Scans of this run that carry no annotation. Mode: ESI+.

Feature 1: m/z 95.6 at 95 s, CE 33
94.9:100 95.9:92

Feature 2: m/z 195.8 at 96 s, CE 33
163.8:100 177.0:5 177.9:5 181.8:5

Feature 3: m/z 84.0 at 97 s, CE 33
83.9:100

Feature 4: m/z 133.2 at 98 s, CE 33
72.9:52 85.9:36 87.0:23 88.7:7 100.9:100 103.9:3 105.0:4 113.9:16 115.0:7 133.0:25

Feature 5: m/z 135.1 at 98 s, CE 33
89.0:100 135.0:13

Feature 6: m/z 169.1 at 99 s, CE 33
122.9:26 151.0:4 152.0:100

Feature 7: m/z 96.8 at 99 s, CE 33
68.9:1 96.8:100

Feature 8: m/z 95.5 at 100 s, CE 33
94.9:100 95.9:78

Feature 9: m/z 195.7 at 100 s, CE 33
162.9:15 163.9:100 177.1:6 178.0:6 181.7:5

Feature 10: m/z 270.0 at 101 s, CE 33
253.0:100

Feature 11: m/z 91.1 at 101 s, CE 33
62.0:2 91.0:100

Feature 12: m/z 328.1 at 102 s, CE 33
130.9:21 149.0:100 292.0:8 292.8:37 310.8:30

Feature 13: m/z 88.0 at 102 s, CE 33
71.0:1 87.9:100

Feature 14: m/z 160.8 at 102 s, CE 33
86.8:6 88.0:16 106.1:7 107.0:20 117.9:3 129.0:9 130.0:5 132.0:13 133.1:5 141.9:6 142.9:17 143.9:100 146.0:3 161.1:11

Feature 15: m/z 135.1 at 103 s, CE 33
88.9:100 135.0:15

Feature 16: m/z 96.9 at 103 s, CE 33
69.0:1 96.9:100

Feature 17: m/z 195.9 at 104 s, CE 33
163.3:24 163.9:100 177.0:5 178.0:8 181.7:7

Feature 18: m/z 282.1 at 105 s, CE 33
84.9:10 136.1:8 163.0:9 206.9:3 211.0:5 229.0:100 246.2:10 247.0:36 264.3:4

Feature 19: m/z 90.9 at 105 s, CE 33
89.9:100 90.9:32

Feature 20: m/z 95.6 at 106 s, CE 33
67.0:1 67.9:1 95.9:100

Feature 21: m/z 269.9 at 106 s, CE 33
252.9:100

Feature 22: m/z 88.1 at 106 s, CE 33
71.0:1 87.9:100

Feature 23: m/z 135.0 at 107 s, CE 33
88.9:100 135.0:20

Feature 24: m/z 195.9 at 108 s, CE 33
163.1:17 163.9:100 177.1:4 178.0:4 181.7:5

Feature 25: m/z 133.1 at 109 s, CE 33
72.9:49 85.9:23 86.9:19 88.8:8 101.0:100 103.9:3 105.0:5 114.0:10 115.0:6 133.0:26

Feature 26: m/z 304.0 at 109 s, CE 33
171.0:3 199.1:16 220.1:12 257.9:14 275.9:4 286.2:10 286.8:100

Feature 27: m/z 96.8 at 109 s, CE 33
54.8:1 69.0:1 96.9:100

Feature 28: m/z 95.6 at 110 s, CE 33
67.0:100

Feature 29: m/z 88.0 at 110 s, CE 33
59.0:1 60.0:1 71.0:1 87.8:100

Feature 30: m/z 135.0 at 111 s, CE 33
88.9:100 135.1:29

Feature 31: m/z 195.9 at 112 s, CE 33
163.1:14 164.0:100 177.0:4 178.1:5 181.6:6

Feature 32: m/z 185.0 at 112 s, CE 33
109.9:4 133.9:100 165.9:6 167.0:15 168.1:5

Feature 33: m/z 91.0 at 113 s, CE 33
62.0:4 90.9:100

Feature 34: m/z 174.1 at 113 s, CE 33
126.1:10 127.0:60 128.0:100 156.1:4 157.1:5

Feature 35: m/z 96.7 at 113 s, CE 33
68.9:1 96.9:100

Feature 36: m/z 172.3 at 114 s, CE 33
124.0:6 125.0:36 126.1:100 127.0:90 154.0:3 154.9:6 155.9:5

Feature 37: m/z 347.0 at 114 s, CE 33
127.1:5 128.0:4 172.2:7 173.1:87 174.1:100 175.1:9

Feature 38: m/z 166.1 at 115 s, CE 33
119.8:100 149.0:4

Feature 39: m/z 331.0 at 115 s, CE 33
120.1:8 166.1:100

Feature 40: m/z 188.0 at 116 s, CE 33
87.9:15 114.0:7 125.0:4 127.1:7 142.2:5 143.1:6 145.2:4 152.0:9 155.0:69 155.8:27 158.9:11 160.0:8 161.0:5 169.1:57 170.0:74 171.1:100 172.9:11 173.8:5

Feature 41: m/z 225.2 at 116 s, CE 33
178.1:11 179.1:100 180.1:10 207.1:6 208.1:6

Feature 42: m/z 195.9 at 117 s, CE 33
163.1:12 164.0:100 177.1:5 178.0:4 181.8:4

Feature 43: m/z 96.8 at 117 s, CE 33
69.0:1 96.9:100

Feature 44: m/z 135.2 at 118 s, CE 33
88.9:100 106.9:3 135.1:23

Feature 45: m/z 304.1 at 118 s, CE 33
199.1:14 286.0:4 286.9:100

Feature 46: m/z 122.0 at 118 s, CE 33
104.9:100 122.0:28

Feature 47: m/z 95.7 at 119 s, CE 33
67.1:1 95.8:100

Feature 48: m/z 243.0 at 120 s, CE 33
105.0:4 122.0:100 224.2:5 225.1:15

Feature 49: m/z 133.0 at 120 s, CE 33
72.8:47 86.0:22 86.9:20 88.9:7 100.9:100 103.9:5 104.9:5 113.9:11 115.0:7 133.0:23

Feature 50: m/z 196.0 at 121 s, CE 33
163.2:14 163.9:100 177.0:4 178.0:3 179.0:3 181.6:5

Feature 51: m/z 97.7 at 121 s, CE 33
54.9:2 69.0:2 97.8:100

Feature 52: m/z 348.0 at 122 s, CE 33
169.0:100 180.1:9 313.1:8 329.3:15 330.1:4 330.8:30

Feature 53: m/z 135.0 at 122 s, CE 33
89.1:100 106.9:3 117.0:3 134.9:28

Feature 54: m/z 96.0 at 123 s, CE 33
94.9:100 95.7:100

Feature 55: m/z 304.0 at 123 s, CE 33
199.0:23 285.5:4 286.3:14 287.0:100

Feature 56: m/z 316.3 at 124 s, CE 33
159.1:4 175.9:13 184.1:4 216.2:100 217.2:9 260.2:5

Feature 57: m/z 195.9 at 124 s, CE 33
163.0:12 163.9:100 177.1:4 178.1:4 181.8:4

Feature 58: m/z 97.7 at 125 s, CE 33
55.0:1 69.0:2 97.9:100

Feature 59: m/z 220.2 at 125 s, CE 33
89.9:34 116.1:3 174.0:4 184.0:24 202.0:100 203.2:3

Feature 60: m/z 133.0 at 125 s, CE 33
72.8:49 86.0:20 86.9:21 88.9:8 100.9:100 103.9:5 104.8:5 114.0:11 115.0:8 133.0:20

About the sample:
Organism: Nicotiana tabacum
Sample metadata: method: LC-MS positive ion mode, Thermo LTQ; strain: White Burley; material: leaf
Study: M-CMV infected Nicotiana tabacum
